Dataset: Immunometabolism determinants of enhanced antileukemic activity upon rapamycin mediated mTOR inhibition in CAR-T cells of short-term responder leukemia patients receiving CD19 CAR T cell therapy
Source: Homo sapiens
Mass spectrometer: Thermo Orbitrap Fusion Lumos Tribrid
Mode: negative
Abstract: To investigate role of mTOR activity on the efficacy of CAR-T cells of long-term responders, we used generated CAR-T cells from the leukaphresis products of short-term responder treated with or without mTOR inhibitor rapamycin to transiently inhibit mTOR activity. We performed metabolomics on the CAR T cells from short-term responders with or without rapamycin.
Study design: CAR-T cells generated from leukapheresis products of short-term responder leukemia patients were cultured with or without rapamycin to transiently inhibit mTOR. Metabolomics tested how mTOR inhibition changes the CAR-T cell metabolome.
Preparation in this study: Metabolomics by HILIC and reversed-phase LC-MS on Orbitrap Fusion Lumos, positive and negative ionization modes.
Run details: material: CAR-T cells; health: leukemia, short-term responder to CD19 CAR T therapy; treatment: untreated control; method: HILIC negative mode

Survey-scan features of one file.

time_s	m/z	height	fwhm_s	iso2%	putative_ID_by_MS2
633	141.005	9.6e5	3	-
633	172.958	6.5e5	4	-
634	124.007	1.8e7	4	4	C2H7NO3S [M-H]-
634	206.010	3.4e6	3	5
634	89.024	1.1e6	18	-	C3H5O3-
634	119.035	1.1e6	6	-
634	79.957	1.0e6	3	-
634	370.017	9.4e5	3	-
634	288.014	9.0e5	3	-
634	452.020	8.4e5	3	-
634	266.082	6.5e5	5	-	C8H16N3O5S-
639	119.017	2.0e6	8	3
639	179.038	1.2e6	9	-	C6H11O4S-
640	221.031	3.2e6	4	-
641	389.035	7.0e5	7	-
641	307.032	1.3e6	6	-
641	210.038	1.1e6	7	-
642	225.029	2.6e6	5	1
642	203.047	1.8e6	5	1
642	121.044	7.3e7	4	1
642	77.055	6.7e6	3	1
642	265.078	4.3e6	2	2
642	120.038	1.5e6	4	-
642	309.042	1.4e6	4	2
642	102.028	1.3e6	2	-
642	117.019	1.2e6	4	-	C4H5O4-
642	272.069	9.8e5	4	-
642	287.060	9.5e5	4	-
643	77.055	6.3e6	3	1
644	128.035	8.8e6	5	-	C5H6NO3-
644	213.013	6.1e5	3	-
646	239.071	2.7e6	5	4	C7H15N2O5S-
646	119.017	1.3e6	6	-
647	387.026	2.0e6	6	-
647	221.031	1.5e6	5	11
647	469.029	8.6e5	5	-
647	179.038	7.0e5	6	5
647	196.994	6.2e5	6	-
649	172.958	7.0e5	7	-
649	266.082	2.6e6	3	4	C8H16N3O5S-
650	337.059	7.2e5	6	-
651	150.068	2.8e6	2	-
651	121.044	4.7e7	3	1
651	77.055	4.3e6	2	-
651	295.104	2.1e6	3	-
651	255.056	1.9e6	5	-
651	265.078	1.5e6	2	-
651	120.038	9.5e5	3	-
651	102.028	8.8e5	2	-
651	317.086	8.3e5	4	-
652	151.071	7.1e7	4	1
652	173.053	6.8e6	5	-
652	106.078	3.5e6	4	-
652	369.094	3.3e6	4	-
652	88.067	2.8e6	4	-
652	347.113	2.5e6	4	-
652	325.131	2.1e6	3	-
652	86.051	8.7e5	4	-
654	127.001	1.1e6	5	-
654	119.035	9.4e5	5	-
654	322.069	1.4e6	3	-
654	89.024	1.1e6	5	-	C3H5O3-
654	73.030	8.0e5	4	-
654	411.151	6.3e5	4	-
656	117.019	4.1e6	6	-	C4H5O4-
656	73.030	1.0e6	5	-
656	161.046	7.5e5	5	-	Meglutol, C6H10O5 [M-H]-
657	389.170	1.4e6	4	-
657	79.957	1.3e6	6	-
657	106.078	1.0e6	3	-
657	88.067	8.3e5	4	-
658	237.091	4.8e8	6	4	C8H18N2O4S [M-H]-
658	475.190	1.0e7	5	7
658	191.020	6.7e5	4	-	Citric acid, C6H8O7 [M-H]-
658	195.045	6.2e5	5	-
658	145.051	8.9e5	4	-	C6H9O4-
659	119.035	1.2e6	8	-
659	73.029	9.1e5	84	-
659	122.976	5.9e5	4	-	C2H3O4S-
660	497.172	8.0e6	7	9
660	211.076	1.3e6	8	-
660	319.094	5.2e6	10	-
660	287.994	2.8e6	9	-
660	375.126	6.4e5	7	9
661	89.024	1.2e6	63	-	C3H5O3-
661	411.057	1.0e6	2	18
661	322.069	1.7e6	4	4
661	401.098	8.0e5	5	-
662	112.986	3.2e6	101	-	C2F3O2-
662	223.020	1.2e6	26	1
662	250.087	9.1e5	5	5
662	119.017	8.7e5	56	3
664	195.045	6.8e5	5	4	C5H11N2O4S-
665	305.023	1.1e6	20	-
667	182.989	1.0e6	110	-	C3HF6O2-
670	146.966	8.2e5	10	-
673	127.001	7.8e5	13	-
674	146.966	7.8e5	23	-
676	142.020	7.6e5	35	-
687	193.065	8.4e6	4	4
687	275.068	8.7e5	5	4
693	165.019	8.1e5	5	-
695	155.002	8.8e5	39	-
696	245.043	1.0e6	4	-	C6H14O8P-
697	172.036	2.2e6	4	-
697	345.080	1.0e6	4	8
697	155.002	8.4e5	3	-
697	367.061	7.4e5	4	8
698	286.912	6.4e5	6	-
698	210.931	7.4e5	6	-
708	155.002	9.1e5	12	-
708	196.994	6.3e5	80	-
710	316.117	3.6e6	4	2	C8H20NO6P [M+CH3COO]-
710	242.080	3.5e6	4	1	C7H17NO6P-
711	145.062	1.2e7	6	1	C5H9N2O3-
711	127.051	7.4e5	7	-	C5H7N2O2-
711	313.113	1.3e6	5	1
711	319.027	7.7e5	6	13
712	227.065	1.4e6	8	-
714	155.002	8.5e5	6	-
716	215.033	3.4e6	5	34
716	179.056	5.5e6	4	1
716	239.077	4.8e6	4	2	C8H15O8-
716	104.035	2.1e6	6	-	C3H6NO3-
716	119.035	6.4e5	16	-
717	131.046	7.2e5	2	-
717	253.086	6.8e5	4	4	C8H17N2O5S-
721	131.046	2.8e6	10	1
722	214.049	4.8e6	4	1	C5H13NO6P-
731	155.002	9.7e5	25	-
732	428.059	6.8e5	9	3
733	346.056	6.5e6	9	2
733	117.019	1.2e6	24	-	C4H5O4-
736	172.958	3.1e6	44	1
737	217.003	1.1e6	45	-
737	234.976	6.6e5	48	-
737	208.935	1.5e6	19	-
737	286.912	6.6e5	23	-
738	323.029	2.4e6	8	2
739	232.925	2.0e6	31	-
741	78.959	6.1e5	13	-
742	146.046	1.5e7	4	1	C5H8NO4-
742	244.023	1.6e6	4	-	C5H11NO8P-
742	102.056	1.2e6	3	-
742	128.035	1.1e6	4	-	C5H6NO3-
742	174.947	9.5e5	5	-
742	111.009	7.7e5	2	-	C5H3O3-
743	138.971	1.4e6	4	-
743	96.970	4.5e7	2	-
743	78.959	2.1e7	4	-
743	254.913	1.4e6	4	-
744	78.959	2.6e7	4	1
744	195.045	1.9e7	5	2
744	191.020	1.7e7	5	1	Citric acid, C6H8O7 [M-H]-
744	306.077	3.2e6	4	4
744	119.035	1.1e6	3	-
744	73.030	6.1e5	11	-
744	194.039	6.0e5	5	-
745	194.947	3.1e7	18	2
745	292.923	8.6e6	18	2
745	390.901	1.2e6	16	-
745	196.895	8.5e5	20	-
745	96.970	6.9e7	11	1
745	78.959	3.2e7	5	1
745	176.936	1.6e7	17	1
751	78.959	2.8e7	5	-
751	414.846	1.5e6	17	3
751	512.823	6.0e5	17	-
753	78.959	2.0e7	2	-
755	96.970	4.2e7	8	-
756	412.883	1.1e6	15	-
756	132.030	7.8e5	12	-	C4H7NO4 [M-H]-
756	78.959	1.8e7	6	-
759	314.906	1.9e6	17	-
759	89.024	1.4e6	65	-	C3H5O3-
759	334.880	1.4e6	15	3
759	192.023	9.6e5	54	-
759	362.051	8.7e5	5	-
759	198.918	7.3e5	23	-
760	78.959	1.2e7	4	-
760	254.913	2.2e6	14	-
760	119.035	1.1e6	14	20
760	236.903	6.7e5	14	-
761	195.045	1.6e7	54	2
761	216.928	1.8e6	21	-
761	111.009	8.7e5	48	-	C5H3O3-
761	96.970	2.6e7	10	-	H2O4P-
761	78.959	1.2e7	4	-
761	558.065	8.3e5	4	4	C15H22N5O14P2-
763	154.975	8.6e5	5	-
763	259.022	7.0e5	7	-
763	336.888	6.0e5	17	-
765	606.075	1.3e6	4	6
765	174.947	1.1e6	17	-
765	333.059	8.9e5	5	2	C9H18O11P-
768	78.959	7.0e6	2	-
768	173.104	2.4e6	10	-	C6H13N4O2-
769	78.959	6.6e6	7	-
773	96.961	2.3e7	3	6
774	96.961	3.0e7	3	5
